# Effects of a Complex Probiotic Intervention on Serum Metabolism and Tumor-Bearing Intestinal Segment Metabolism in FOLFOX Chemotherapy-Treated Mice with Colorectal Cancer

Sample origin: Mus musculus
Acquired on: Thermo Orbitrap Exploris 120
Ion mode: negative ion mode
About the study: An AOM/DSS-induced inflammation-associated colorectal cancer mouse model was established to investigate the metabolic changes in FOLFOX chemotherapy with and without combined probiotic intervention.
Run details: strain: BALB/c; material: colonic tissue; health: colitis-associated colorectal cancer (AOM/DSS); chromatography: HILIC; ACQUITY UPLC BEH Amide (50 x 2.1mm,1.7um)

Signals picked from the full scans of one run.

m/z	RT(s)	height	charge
666.057	12	1.6e6	1
226.994	12	3.4e6	1
489.276	12	1.8e6	1
465.302	13	1.3e8	1
265.147	13	3.1e7	1
172.991	13	2.6e7	1
293.178	13	1.7e7	1
463.286	13	1.7e7	1
309.173	13	8.1e6	1
201.022	13	4.3e6	1
337.204	13	2.9e6	-
550.280	13	2.8e6	-
566.253	13	2.0e6	1
549.285	13	1.6e6	-
381.230	13	1.6e6	-
547.305	13	1.5e6	-
477.302	13	1.3e6	-
479.317	13	1.3e6	-
187.041	14	1.6e8	1
186.045	14	4.0e7	-
325.183	14	3.4e7	1
339.198	14	2.3e7	1
353.199	14	3.9e6	-
190.051	14	2.4e6	-
321.042	14	2.4e6	-
397.225	14	2.1e6	-
481.297	14	1.3e6	-
311.167	15	3.2e7	1
212.001	15	1.5e7	1
297.152	15	9.9e6	1
126.904	15	1.9e6	-
245.011	15	1.3e6	-
167.037	15	1.3e6	-
239.059	15	1.2e7	-
223.027	15	1.0e7	-
313.077	15	8.1e6	-
112.985	15	7.3e6	-
703.549	15	6.9e6	1
165.040	15	6.7e6	-
303.051	15	6.3e6	1
675.518	15	5.9e6	1
677.533	15	5.0e6	-
651.518	15	3.8e6	1
249.006	15	3.5e6	-
699.517	15	3.2e6	1
701.532	15	2.8e6	-
679.550	15	2.8e6	-
314.076	15	1.7e6	-
297.046	15	1.7e6	-
302.055	15	1.5e6	-
240.058	15	1.5e6	-
725.532	15	1.5e6	-
224.026	15	1.3e6	-
241.055	15	1.3e6	-
119.975	16	3.8e7	-
146.965	16	2.5e7	-
599.497	16	1.9e7	-
707.591	16	9.9e6	1
285.221	16	6.9e6	1
203.001	16	4.9e6	-
704.616	16	3.5e6	-
211.133	16	3.2e6	-
196.010	16	1.9e6	-
597.482	17	2.9e7	-
389.289	17	2.7e7	-
867.512	17	2.1e7	1
461.289	17	1.6e7	-
309.221	17	4.8e6	1
233.011	17	2.1e6	-
82.954	17	1.4e6	-
865.499	17	3.5e7	1
239.128	17	1.7e7	-
843.513	17	1.2e7	-
869.529	17	1.1e7	-
845.529	17	9.4e6	-
432.250	17	6.4e6	-
75.008	17	2.0e6	-
99.008	17	1.8e6	-
819.513	18	3.2e7	1
817.498	18	2.3e7	1
795.514	18	2.0e7	1
410.235	18	1.7e7	-
793.499	18	1.7e7	1
821.529	18	1.6e7	1
823.544	18	9.2e6	-
390.267	18	3.4e6	-
331.262	19	4.1e8	1
153.981	19	9.8e7	-
771.514	19	8.6e7	1
773.529	19	5.8e7	1
357.278	19	5.0e7	-
769.499	19	4.2e7	1
359.294	19	4.0e7	-
355.262	19	3.9e7	1
333.278	19	3.4e7	-
110.975	19	1.4e7	-
747.514	19	1.3e7	1
797.528	19	9.6e6	-
386.235	19	9.2e6	-
80.965	19	7.5e6	-
639.531	19	7.4e6	-
388.251	19	7.3e6	-
207.011	19	5.5e6	-
155.977	19	4.1e6	-
786.503	19	3.7e6	1
253.049	19	3.4e6	-
218.996	19	3.4e6	-
254.052	19	3.2e6	-
137.024	19	3.0e6	-
460.281	19	2.9e6	-
762.504	19	2.1e6	-
763.508	19	1.7e6	-
789.506	19	1.4e6	-
303.231	19	2.2e9	1
327.231	19	1.4e9	1
631.470	19	2.9e8	1
607.470	19	2.6e8	1
329.247	19	1.7e8	1
305.247	19	1.7e8	1
655.470	19	1.7e8	1
343.226	19	7.6e7	1
609.484	19	6.8e7	1
585.486	19	5.3e7	1
301.216	19	3.8e7	1
347.257	19	3.1e7	1
307.263	19	3.1e7	1
583.470	19	2.9e7	1
309.278	19	2.7e7	1
587.501	19	2.4e7	1
563.502	19	2.2e7	1
611.501	19	2.0e7	1
561.486	19	2.0e7	1
345.242	19	1.5e7	-
299.258	19	1.4e7	-
70.164	19	1.4e7	-
613.517	19	1.3e7	-
559.471	19	1.1e7	-
565.517	19	1.0e7	1
677.452	19	9.1e6	1
605.455	19	8.6e6	-
72.830	19	7.7e6	-
325.216	19	6.6e6	-
589.517	19	6.2e6	1
70.275	19	5.5e6	-
433.271	19	5.4e6	-
159.056	19	5.3e6	-
249.006	19	4.3e6	-
693.424	19	4.1e6	-
116.928	19	3.7e6	-
72.942	19	3.6e6	-
75.808	19	3.4e6	-
679.466	19	3.3e6	-
615.531	19	2.5e6	-
591.532	19	2.5e6	-
259.242	19	1.9e6	-
311.294	19	1.9e6	-
81.808	19	1.8e6	-
297.278	19	1.5e6	-
403.157	19	1.3e6	-
281.247	20	5.1e8	1
279.231	20	3.4e8	1
283.263	20	1.7e8	1
119.975	20	3.2e7	-
277.216	20	1.3e7	1
629.453	20	8.9e6	1
267.232	20	5.6e6	1
295.263	20	3.4e6	-
339.208	20	2.9e6	-
276.028	20	2.5e6	-
363.207	20	2.4e6	-
581.454	20	1.7e6	1
428.183	20	1.7e6	-
671.438	20	1.3e6	-
653.452	21	8.7e6	1
269.247	21	8.1e6	1
189.066	21	3.8e6	-
669.425	21	3.7e6	1
399.219	21	3.3e6	-
645.422	21	3.0e6	-
188.034	21	2.7e6	-
154.036	21	1.7e6	-
321.027	21	1.5e6	-
492.258	21	1.2e8	1
516.258	21	7.9e7	1
520.289	21	1.5e7	1
537.486	21	1.3e7	-
518.274	21	1.2e7	1
494.273	21	1.0e7	1
476.276	21	4.0e6	-
520.245	21	3.7e6	-
490.242	21	1.8e6	-
121.971	21	1.6e6	-
685.419	21	1.6e6	-
557.454	21	1.6e6	-
474.260	21	1.6e6	-
263.022	21	1.3e6	-
255.231	22	4.5e8	1
253.216	22	7.4e7	1
251.014	22	7.4e7	1
223.996	22	2.3e7	1
470.274	22	1.5e7	1
241.216	22	1.1e7	1
188.019	22	1.0e7	1
468.258	22	8.8e6	1
511.471	22	6.5e6	1
472.290	22	5.2e6	1
291.016	22	2.6e6	-
509.455	22	2.6e6	1
375.218	22	1.7e6	-
496.289	22	1.7e6	-
100.004	22	1.7e6	-
540.505	22	1.4e6	-
227.201	23	2.7e7	1
127.998	23	2.0e7	-
444.258	23	9.3e6	1
532.253	23	9.0e6	1
88.004	23	5.0e6	-
116.035	23	4.3e6	-
536.284	23	4.0e6	-
377.235	23	3.3e6	-
145.014	23	3.2e6	-
199.169	23	2.3e6	-
460.253	23	2.2e6	-
86.024	23	2.1e6	-
133.991	23	1.7e6	-
442.242	23	1.4e6	-
112.954	23	1.3e6	-
319.226	23	1.5e8	1
508.253	23	2.9e7	1
321.242	23	8.9e6	-
317.211	23	4.3e6	-
639.461	23	2.8e6	1
421.257	23	2.5e6	-
382.222	23	2.0e6	-
404.203	23	2.0e6	-
373.258	23	1.9e6	-
177.040	23	1.9e6	-
323.258	23	1.8e6	-
420.177	23	1.7e6	-
399.273	23	1.5e6	-
645.451	23	1.5e6	-
312.001	23	1.2e6	-
747.515	24	1.0e7	1
163.039	24	2.5e6	-
484.253	24	1.7e6	-
307.226	24	1.7e6	-
171.138	24	1.7e6	-
190.050	24	1.5e6	-
309.169	24	1.5e6	-
248.055	24	1.2e6	-
157.123	25	3.2e7	1
293.174	25	3.1e7	1
407.255	25	2.5e7	1
295.226	25	2.4e7	1
342.245	25	5.3e6	1
297.242	25	5.2e6	1
281.211	25	5.1e6	1
433.270	25	4.8e6	-
368.261	25	3.8e6	-
236.104	25	3.8e6	-
356.170	25	3.7e6	-
363.251	25	3.4e6	1
221.154	25	2.7e6	-
596.281	25	2.6e6	1
482.201	25	1.9e6	-
279.195	25	5.0e7	1
335.221	25	1.2e7	1
359.221	25	5.7e6	1
337.235	25	2.1e6	1
468.222	25	1.6e6	-
269.211	25	1.3e6	-
268.030	26	8.9e6	-
129.055	26	5.6e6	-
173.008	26	3.5e6	-
236.004	26	2.9e6	-
361.236	26	2.0e6	-
385.234	26	1.8e6	-
239.164	26	1.5e6	-
361.198	26	1.4e6	-
158.201	27	4.5e6	-
379.250	27	1.5e6	1
143.107	27	1.5e6	-
435.286	27	1.2e7	1
340.117	27	2.2e6	1
277.121	27	1.5e6	-
284.960	27	1.3e6	-
269.943	27	1.3e6	-
140.986	28	3.4e7	1
409.271	28	9.6e6	1
78.919	28	6.4e6	-
267.945	28	1.4e6	-
213.149	28	1.3e6	-
267.195	28	1.3e6	-
225.963	29	1.8e6	-
146.965	29	5.3e6	-
351.216	31	1.4e7	1
414.211	31	1.1e7	1
125.035	31	3.7e6	-
333.205	31	3.3e6	1
89.024	31	3.7e7	1
379.013	32	5.0e7	1
189.003	32	4.3e7	1
122.975	32	3.1e7	1
117.019	32	3.0e7	1
196.010	32	1.5e7	1
161.008	32	1.3e7	1
71.014	32	1.1e7	1
312.986	32	8.3e6	1
628.962	32	7.1e6	1
400.995	32	6.8e6	1
612.988	32	6.0e6	1
329.011	32	6.0e6	1
288.928	32	4.1e6	1
606.980	32	3.8e6	1
344.985	32	3.0e6	1
840.954	32	3.0e6	1
416.969	32	2.9e6	1
257.027	32	2.5e6	-
199.021	32	2.3e6	1
210.985	32	2.1e6	-
666.287	32	2.1e6	1
644.936	32	2.0e6	1
856.928	32	1.8e6	1
309.986	32	1.5e6	-
824.980	32	1.5e6	-
591.008	32	1.5e6	-
273.001	32	1.5e6	-
177.040	32	1.3e6	-
135.029	32	1.2e6	-
296.007	33	1.8e6	-
201.996	33	1.5e6	-
501.947	33	1.2e6	-
149.060	33	4.1e6	1
115.076	33	1.3e6	-
248.079	34	2.8e6	2
193.022	34	1.3e6	-
111.019	35	2.2e8	1
115.039	35	3.0e6	1
112.017	35	1.5e6	-
868.603	35	1.8e7	1
772.525	35	1.5e7	1
774.540	35	1.2e7	1
353.232	35	5.3e6	1
892.605	35	4.3e6	1
871.577	35	2.0e6	1
896.636	35	1.8e6	1
852.609	35	1.7e6	1
824.577	35	1.7e6	1
746.509	36	3.8e7	1
748.524	36	2.4e7	1
750.540	36	1.9e7	1
864.572	36	5.1e6	1
866.588	36	3.8e6	1
778.571	36	2.6e6	1
770.509	36	2.1e6	1
736.525	36	1.4e6	1
722.509	37	3.3e7	1
840.572	37	1.6e7	1
790.535	37	8.7e6	1
788.519	37	3.0e6	1
557.286	37	1.6e6	1
843.548	37	1.5e6	1
766.535	37	1.7e7	1
844.603	37	5.5e6	1
555.270	37	5.2e6	1
764.518	37	5.0e6	1
416.228	37	2.7e6	1
846.619	37	2.4e6	1
794.570	37	1.6e6	1
559.301	37	1.3e6	1
762.504	38	1.1e7	1
531.270	38	2.6e6	1
333.205	38	2.4e6	1
818.588	39	1.4e7	1
816.572	39	9.3e6	1
738.504	39	5.9e6	1
509.286	39	5.8e6	1
792.576	39	3.2e6	1
821.562	39	1.9e6	1
171.102	39	1.7e6	1
791.561	39	1.4e6	-
700.525	39	1.3e6	1
351.216	40	1.1e7	1
414.211	40	1.0e7	1
742.536	40	2.5e6	1
121.029	40	2.4e6	1
507.270	41	2.2e6	1
714.505	41	1.7e6	1
227.066	42	1.4e6	-
87.008	44	2.3e7	-
180.033	44	1.6e6	-
102.019	45	3.8e6	-
367.098	45	2.7e6	1
242.175	45	2.5e6	1
87.008	46	6.1e7	1
278.050	46	3.8e6	1
261.024	46	1.5e6	1
253.030	47	1.2e7	1
279.035	47	1.8e6	1
236.004	47	7.9e6	1
